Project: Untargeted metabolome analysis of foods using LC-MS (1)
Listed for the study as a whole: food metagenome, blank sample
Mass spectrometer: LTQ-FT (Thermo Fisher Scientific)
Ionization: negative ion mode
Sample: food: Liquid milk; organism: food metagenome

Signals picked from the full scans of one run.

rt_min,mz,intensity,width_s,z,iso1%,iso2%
73.05,251.109,1.8e3,20,-,-,-
73.08,330.977,1.3e4,14,-,-,-
73.08,1124.101,1.1e4,30,-,-,-
73.08,673.217,9.4e3,30,-,-,-
73.08,552.401,8.7e3,14,-,-,-
73.08,1122.349,8.5e3,28,-,-,-
73.08,424.936,7.3e3,23,-,-,-
73.08,394.584,7.2e3,23,-,-,-
73.08,424.928,7.2e3,16,-,-,-
73.08,671.961,6.8e3,30,-,-,-
73.08,920.658,6.5e3,25,-,-,-
73.08,1104.781,6.3e3,20,-,-,-
73.08,613.687,6.3e3,28,-,-,-
73.08,559.449,6.1e3,30,-,-,-
73.08,479.850,6.1e3,30,-,-,-
73.08,520.710,5.7e3,28,-,-,-
73.08,502.189,5.2e3,28,-,-,-
73.08,751.764,5.1e3,28,-,-,-
73.08,450.502,4.8e3,28,-,-,-
73.08,847.100,4.6e3,33,-,-,-
73.08,517.343,4.5e3,30,-,-,-
73.08,562.508,4.4e3,30,-,-,-
73.08,840.139,4.3e3,33,-,-,-
73.08,368.278,4.2e3,20,-,-,-
73.08,1118.861,4.2e3,28,-,-,-
73.08,1129.390,3.7e3,30,-,-,-
73.08,480.170,3.3e3,33,-,-,-
73.08,520.083,3.3e3,28,-,-,-
73.08,517.591,3.2e3,33,-,-,-
73.08,648.063,3.2e3,23,-,-,-
73.08,558.581,3.2e3,20,-,-,-
73.08,520.961,3.1e3,33,-,-,-
73.08,565.600,2.8e3,30,-,-,-
73.08,632.000,2.6e3,41,-,-,-
73.08,562.654,2.5e3,23,-,-,-
73.08,163.846,1.9e3,14,-,-,-
73.12,287.046,2.2e4,33,1,20,38
73.12,690.514,1.6e4,13,-,-,-
73.12,614.734,1.5e4,30,-,-,-
73.12,517.715,1.4e4,30,-,-,-
73.12,962.237,1.4e4,30,-,-,-
73.12,562.069,1.3e4,30,-,-,-
73.12,1120.603,1.2e4,28,-,-,-
73.12,747.085,1.1e4,33,-,-,-
73.12,748.638,1.0e4,30,-,-,-
73.12,675.744,9.8e3,30,-,-,-
73.12,1127.621,8.9e3,28,-,-,-
73.12,297.074,8.9e3,28,-,-,-
73.12,846.061,7.3e3,33,-,-,-
73.12,1125.858,7.3e3,28,-,-,-
73.12,518.461,6.7e3,30,-,-,-
73.12,518.834,6.7e3,30,-,-,-
73.12,483.068,5.6e3,33,-,-,-
73.12,1353.975,5.6e3,20,-,-,-
73.12,1343.871,5.5e3,20,-,-,-
73.12,518.088,5.3e3,30,-,-,-
73.12,424.243,3.4e3,13,-,-,-
73.12,1110.582,3.4e3,30,-,-,-
73.12,251.080,2.8e3,16,-,-,-
73.12,564.271,2.8e3,33,-,-,-
73.12,586.064,2.7e3,18,-,-,-
73.12,250.487,2.0e3,15,-,-,-
73.16,251.073,2.3e4,8,-,-,-
73.16,843.090,1.7e4,28,-,-,-
73.16,613.793,1.7e4,13,-,-,-
73.16,690.528,1.6e4,23,-,-,-
73.16,562.948,1.5e4,33,-,-,-
73.16,964.815,1.5e4,30,-,-,-
73.16,750.198,1.4e4,30,-,-,-
73.16,519.208,1.2e4,30,1,33,-
73.16,552.416,9.8e3,13,-,-,-
73.16,293.174,7.8e3,23,-,-,-
73.16,460.350,6.9e3,23,-,-,-
73.16,603.067,5.8e3,28,1,39,-
73.16,185.594,5.7e3,28,-,-,-
73.16,251.074,5.6e3,18,-,-,-
73.16,966.110,5.5e3,30,-,-,-
73.16,1059.203,5.2e3,20,-,-,-
73.16,561.631,4.4e3,30,-,-,-
73.16,251.076,3.8e3,23,-,-,-
73.16,251.075,3.5e3,25,-,-,-
73.16,396.998,3.4e3,23,-,-,-
73.16,842.104,3.4e3,28,-,-,-
73.16,957.122,3.4e3,30,-,-,-
73.16,448.259,3.3e3,33,-,-,-
73.16,745.538,3.2e3,33,-,-,-
73.16,749.417,3.1e3,30,-,-,-
73.16,251.078,3.1e3,20,-,-,-
73.16,516.231,2.9e3,23,-,-,-
73.16,449.939,2.9e3,28,-,-,-
73.16,451.066,2.7e3,30,-,-,-
73.16,327.688,2.4e3,23,-,-,-
73.16,593.038,2.0e3,15,-,-,-
73.19,612.643,1.4e4,28,-,-,-
73.19,967.407,1.3e4,30,-,-,-
73.19,613.803,1.3e4,18,-,-,-
73.19,959.672,1.2e4,28,-,-,-
73.19,561.193,1.2e4,28,-,-,-
73.19,677.015,1.1e4,30,-,-,-
73.19,253.074,1.1e4,28,-,-,-
73.19,516.972,1.1e4,30,-,-,-
73.19,789.171,1.1e4,23,-,-,-
73.19,563.829,8.5e3,28,-,-,-
73.19,394.588,8.4e3,20,-,-,-
73.19,481.132,8.4e3,28,-,-,-
73.19,847.056,7.9e3,28,-,-,-
73.19,424.940,7.3e3,13,-,-,-
73.19,839.160,6.9e3,33,-,-,-
73.19,920.678,6.9e3,11,-,-,-
73.19,483.717,6.5e3,28,-,-,-
73.19,615.786,6.3e3,28,-,-,-
73.19,841.120,6.1e3,23,-,-,-
73.19,502.199,6.0e3,20,-,-,-
73.19,560.756,5.8e3,28,-,-,-
73.19,482.098,5.5e3,30,-,-,-
73.19,845.068,5.5e3,28,-,-,-
73.19,1058.201,4.7e3,20,-,-,-
73.19,480.490,4.7e3,30,-,-,-
73.19,564.713,4.4e3,25,-,-,-
73.19,519.583,4.3e3,33,-,-,-
73.19,559.884,3.9e3,36,-,-,-
73.19,481.776,3.8e3,30,-,-,-
73.19,750.980,3.7e3,30,-,-,-
73.19,394.972,3.2e3,33,-,-,-
73.19,439.214,3.2e3,54,-,-,-
73.19,521.087,2.9e3,28,-,-,-
73.19,480.918,2.9e3,11,-,-,-
73.19,516.725,2.9e3,28,-,-,-
73.19,251.062,2.5e3,30,-,-,-
73.19,450.220,2.4e3,33,-,-,-
73.19,852.133,2.4e3,18,-,-,-
73.19,251.081,2.3e3,20,-,-,-
73.19,251.082,2.3e3,20,-,-,-
73.19,251.077,2.3e3,25,-,-,-
73.19,251.052,1.9e3,25,-,-,-
73.22,560.320,1.1e4,30,-,-,-
73.22,610.565,8.9e3,28,-,-,-
73.22,252.070,8.3e3,16,-,-,-
73.22,1348.901,6.7e3,30,-,-,-
73.22,674.478,5.4e3,28,-,-,-
73.22,520.334,4.8e3,25,-,-,-
73.22,519.958,3.6e3,30,-,-,-
73.22,480.811,3.4e3,28,-,-,-
73.22,946.284,2.6e3,16,-,-,-
73.22,1060.152,2.3e3,21,-,-,-
73.22,613.733,1.8e3,21,-,-,-
73.26,613.783,1.5e4,36,-,-,-
73.26,552.410,9.5e3,41,-,-,-
73.26,960.952,3.5e3,30,-,-,-
73.26,368.274,2.9e3,30,-,-,-
73.26,645.073,2.6e3,12,-,-,-
73.30,690.501,1.5e4,30,-,-,-
73.30,330.977,1.5e4,24,-,-,-
73.30,502.183,4.3e3,17,-,-,-
73.30,376.941,4.2e3,38,-,-,-
73.30,424.920,4.0e3,12,-,-,-
73.30,394.570,3.9e3,17,-,-,-
73.30,690.464,3.6e3,19,-,-,-
73.30,448.538,2.7e3,38,-,-,-
73.30,707.223,2.1e3,55,-,-,-
73.34,690.478,9.7e3,12,-,-,-
73.34,613.759,8.4e3,7,-,-,-
73.34,789.109,7.3e3,15,-,-,-
73.34,690.489,5.6e3,29,-,-,-
73.34,394.565,4.2e3,33,-,-,-
73.34,424.913,3.8e3,17,-,-,-
73.34,460.331,3.1e3,19,-,-,-
73.34,690.451,2.6e3,19,-,-,-
73.34,413.906,2.0e3,16,-,-,-
73.34,460.316,1.9e3,15,-,-,-
73.38,708.217,3.5e3,57,-,-,-
73.43,706.220,5.5e3,55,-,-,-
73.43,752.188,2.1e3,21,-,-,-
73.43,411.909,2.0e3,18,-,-,-
73.47,789.144,3.8e3,19,-,-,-
73.52,789.122,3.4e3,13,-,-,-
73.84,789.162,2.3e3,21,-,-,-
73.84,369.101,1.8e3,12,-,-,-
73.99,789.179,1.9e3,15,-,-,-
74.09,552.407,1.8e3,18,-,-,-
74.14,690.508,3.2e3,42,-,-,-
74.14,613.786,3.1e3,21,-,-,-
74.24,789.153,2.2e3,39,-,-,-
74.24,394.585,1.8e3,21,-,-,-
74.29,311.220,2.4e3,30,1,18,-
74.29,474.257,2.3e3,21,1,22,-
74.34,613.810,2.3e3,49,-,-,-
74.34,357.244,2.0e3,85,-,-,-
74.34,323.096,1.9e3,1086,-,-,-
74.70,369.101,2.1e3,92,-,-,-
74.75,424.243,1.4e4,22,1,19,-
74.75,303.198,8.8e3,55,1,17,4
74.75,428.060,2.0e3,43,-,-,-
74.75,613.820,2.0e3,15,-,-,-
74.85,690.522,3.2e3,68,-,-,-
74.85,613.801,2.6e3,34,-,-,-
74.85,776.370,2.1e3,24,1,39,-
74.85,789.166,2.0e3,43,-,-,-
75.00,613.781,3.1e3,12,-,-,-
75.00,690.498,2.9e3,18,-,-,-
75.00,552.406,2.1e3,12,-,-,-
75.05,389.233,2.1e3,162,-,-,-
75.05,789.149,2.1e3,62,-,-,-
75.16,251.070,2.2e4,47,-,-,-
75.16,690.510,2.9e3,34,-,-,-
75.16,613.792,2.6e3,25,-,-,-
75.31,690.497,2.6e3,12,-,-,-
75.47,498.257,3.4e3,22,1,21,-
75.47,690.503,3.0e3,22,-,-,-
75.47,613.782,2.9e3,19,-,-,-
75.47,789.137,2.1e3,19,-,-,-
75.47,552.406,1.9e3,19,-,-,-
75.52,474.258,1.6e4,19,1,22,-
75.68,613.787,2.4e3,32,-,-,-
75.84,450.258,2.6e3,22,1,25,-
75.84,789.159,2.1e3,22,-,-,-
76.10,447.130,2.1e4,35,1,18,-
76.21,789.180,2.0e3,32,-,-,-
76.21,552.433,1.8e3,32,-,-,-
76.26,613.818,2.9e3,25,-,-,-
76.37,251.070,1.3e4,104,-,-,-
76.52,613.782,2.3e3,32,-,-,-
76.58,690.504,2.3e3,19,-,-,-
76.63,371.223,2.3e3,232,-,-,-
76.63,613.794,2.2e3,35,-,-,-
76.84,613.825,2.5e3,19,-,-,-
76.84,789.196,1.9e3,22,-,-,-
76.89,311.166,1.9e3,282,-,-,-
76.95,317.213,3.5e3,160,-,-,-
76.95,690.522,2.6e3,44,-,-,-
77.00,802.386,6.5e3,28,1,44,9
77.05,552.424,2.2e3,31,-,-,-
77.21,357.135,5.3e3,35,1,17,-
77.26,613.824,1.8e3,22,-,-,-
77.36,450.258,1.9e4,22,1,22,-
77.52,690.516,2.0e3,13,-,-,-
77.52,613.794,1.9e3,25,-,-,-
77.63,371.223,2.2e3,359,-,-,-
77.63,369.101,2.2e3,155,-,-,-
77.68,427.206,2.3e3,38,1,20,-
77.68,339.233,1.9e3,47,-,-,-
77.68,285.205,1.9e3,41,-,-,-
77.73,370.257,4.0e3,16,1,25,-
77.73,690.506,1.9e3,19,-,-,-
77.84,613.801,2.8e3,41,-,-,-
77.84,452.274,1.9e3,31,1,24,-
77.89,512.294,1.8e4,34,1,20,2
77.94,269.130,5.2e3,50,1,18,-
78.00,313.236,5.1e3,34,1,21,-
78.05,690.526,2.9e3,63,-,-,-
78.10,690.515,2.7e3,28,-,-,-
78.10,613.789,2.6e3,12,-,-,-
78.20,389.233,2.9e3,173,-,-,-
78.26,690.537,2.8e3,88,-,-,-
78.31,613.811,2.7e3,53,-,-,-
78.31,789.173,2.1e3,75,-,-,-
78.31,552.432,2.0e3,82,-,-,-
78.36,599.313,4.9e3,154,1,33,-
78.41,369.101,1.8e3,53,-,-,-
78.47,552.422,1.9e3,88,-,-,-
78.57,401.160,1.1e4,35,1,21,4
78.57,789.183,2.0e3,31,-,-,-
78.83,313.236,4.8e3,25,1,20,-
78.94,317.213,9.3e3,53,1,15,5
78.99,613.831,2.5e3,25,-,-,-
78.99,655.139,2.5e3,19,1,25,-
79.04,500.273,4.5e3,22,1,27,-
79.09,613.840,2.5e3,16,-,-,-
79.09,690.566,2.4e3,22,-,-,-
79.09,789.215,1.9e3,16,-,-,-
79.20,279.231,1.9e3,22,-,-,-
79.25,357.244,3.3e3,280,-,-,-
79.25,789.181,1.9e3,35,-,-,-
79.36,251.070,5.2e3,32,-,-,-
79.36,339.233,2.1e3,101,-,-,-
79.41,369.101,2.0e3,70,-,-,-
79.47,613.813,2.5e3,29,-,-,-
79.68,380.973,4.9e3,13,-,-,-
79.73,438.258,3.5e3,22,1,18,-
79.79,339.234,2.3e3,22,1,23,-
79.89,452.274,1.1e4,35,-,-,-
79.95,380.973,1.7e4,16,-,-,-
79.95,690.495,2.7e3,29,-,-,-
79.95,613.777,2.6e3,35,-,-,-
79.95,789.133,2.0e3,32,-,-,-
80.00,690.507,2.7e3,38,-,-,-
80.00,339.234,2.5e3,25,-,-,-
80.00,789.146,1.9e3,48,-,-,-
80.05,502.265,4.3e3,41,1,23,34
80.05,453.277,2.2e3,38,-,-,-
80.16,444.968,5.2e3,41,-,-,-
80.21,500.273,2.1e4,22,1,22,-
80.21,690.517,2.4e3,35,-,-,-
80.42,562.308,3.9e3,35,1,32,-
80.53,357.244,3.6e3,82,1,23,-
80.68,953.546,8.4e3,19,1,45,14
80.68,279.231,4.9e3,22,1,19,-
80.68,690.527,2.7e3,50,-,-,-
80.68,613.803,2.7e3,28,-,-,-
80.68,818.381,2.3e3,25,1,40,-
80.68,789.169,2.0e3,38,-,-,-
80.68,544.260,1.9e3,31,-,-,-
80.68,884.517,1.9e3,22,1,47,-
80.68,552.425,1.8e3,47,-,-,-
80.73,339.233,2.4e3,44,1,22,-
80.84,369.101,1.9e3,51,-,-,-
80.94,690.495,2.4e3,16,-,-,-
80.94,613.774,2.3e3,19,-,-,-
81.10,613.810,2.3e3,19,-,-,-
81.27,357.244,4.0e3,32,-,-,-
81.27,613.792,2.3e3,19,-,-,-
81.32,789.144,1.9e3,32,-,-,-
81.37,690.505,2.8e3,29,-,-,-
81.53,613.782,2.6e3,35,-,-,-
81.59,391.282,2.4e3,23,1,23,-
81.64,422.264,2.4e3,23,-,-,-
81.80,543.251,6.6e3,45,1,26,-
81.80,613.821,2.5e3,42,-,-,-
81.80,690.546,2.5e3,36,-,-,-
81.86,357.244,3.9e3,39,1,23,-
81.97,613.804,1.9e3,45,-,-,-
82.13,339.234,3.1e3,55,1,23,-
82.24,690.552,2.4e3,23,-,-,-
82.24,789.198,1.8e3,26,-,-,-
82.35,464.274,3.2e3,29,1,24,-
82.35,613.825,2.6e3,42,-,-,-
82.35,392.973,2.3e3,42,-,-,-
82.40,613.813,2.3e3,58,-,-,-
82.40,789.183,1.9e3,32,-,-,-
82.45,613.834,2.1e3,16,-,-,-
82.51,526.288,7.3e3,26,1,33,-
82.61,325.182,2.1e3,426,-,-,-
82.77,613.799,2.5e3,38,-,-,-
82.77,690.522,2.5e3,42,-,-,-
82.77,331.247,2.0e3,122,-,-,-
82.88,502.289,3.2e3,23,1,31,-
82.88,690.509,2.6e3,16,-,-,-
82.88,313.236,2.2e3,133,-,-,-
82.88,789.149,1.9e3,16,-,-,-
82.99,331.228,2.2e3,48,1,27,-
82.99,613.774,1.8e3,10,-,-,-
83.04,613.815,2.4e3,13,-,-,-
83.04,229.180,2.4e3,64,-,-,-
83.15,331.228,2.7e3,25,-,-,-
83.15,789.164,1.8e3,19,-,-,-
83.20,315.252,3.8e3,25,1,18,-
83.25,313.236,2.2e3,22,-,-,-
83.31,630.379,2.0e3,19,1,34,-
83.41,538.309,7.0e3,45,1,25,4
83.46,452.274,2.3e4,26,1,16,-
83.46,690.487,2.2e3,39,-,-,-
83.52,476.273,3.6e3,35,-,-,-
83.52,339.234,3.3e3,61,1,28,-
83.52,520.263,2.0e3,36,1,30,-
83.74,613.769,2.4e3,39,-,-,-
83.74,552.395,1.8e3,65,-,-,-
83.79,357.244,6.2e3,123,1,19,-
83.79,690.472,2.1e3,16,-,-,-
83.96,339.234,3.4e3,36,1,7,-
84.01,613.788,2.4e3,23,-,-,-
84.17,690.495,2.7e3,13,-,-,-
84.17,613.776,2.6e3,23,-,-,-
84.17,789.132,1.8e3,13,-,-,-
84.33,502.289,1.5e4,26,1,28,3
84.33,613.783,2.4e3,42,-,-,-
84.55,690.465,2.5e3,16,-,-,-
84.55,613.749,2.4e3,16,-,-,-
84.60,789.126,1.9e3,35,-,-,-
84.66,789.143,1.8e3,45,-,-,-
84.71,339.234,3.7e3,45,-,-,-
84.76,690.485,2.5e3,16,-,-,-
84.76,613.767,2.5e3,22,-,-,-
84.76,353.213,2.4e3,282,-,-,-
84.81,357.244,6.5e3,94,-,-,-
84.81,411.230,1.9e3,268,-,-,-
84.87,690.540,2.7e3,52,-,-,-
84.98,421.259,2.8e3,309,-,-,-
85.03,475.209,1.8e3,385,-,-,-
85.09,526.309,4.1e3,42,1,23,-
85.09,613.818,2.5e3,39,-,-,-
85.14,339.234,4.0e3,54,1,17,-
85.14,613.807,2.3e3,52,-,-,-
85.20,571.282,1.8e3,55,1,23,-
85.25,543.251,9.9e3,52,1,21,3
85.31,690.526,2.5e3,39,-,-,-
85.47,613.770,2.3e3,22,-,-,-
85.52,905.547,3.8e3,22,1,46,15
85.52,311.221,2.2e3,32,1,21,-
85.57,613.783,2.9e3,38,-,-,-
85.57,452.267,2.5e3,32,-,-,-
85.57,794.381,2.3e3,28,1,28,-
85.57,255.231,2.2e3,22,-,-,-
85.78,690.468,2.4e3,16,-,-,-
85.78,613.753,2.3e3,16,-,-,-
85.89,295.226,2.2e3,48,-,-,-
85.94,690.481,2.4e3,19,-,-,-
85.94,789.121,2.1e3,70,-,-,-
85.99,357.244,4.5e3,45,-,-,-
85.99,538.309,2.3e3,48,1,28,-
86.05,564.324,8.1e3,45,1,28,5
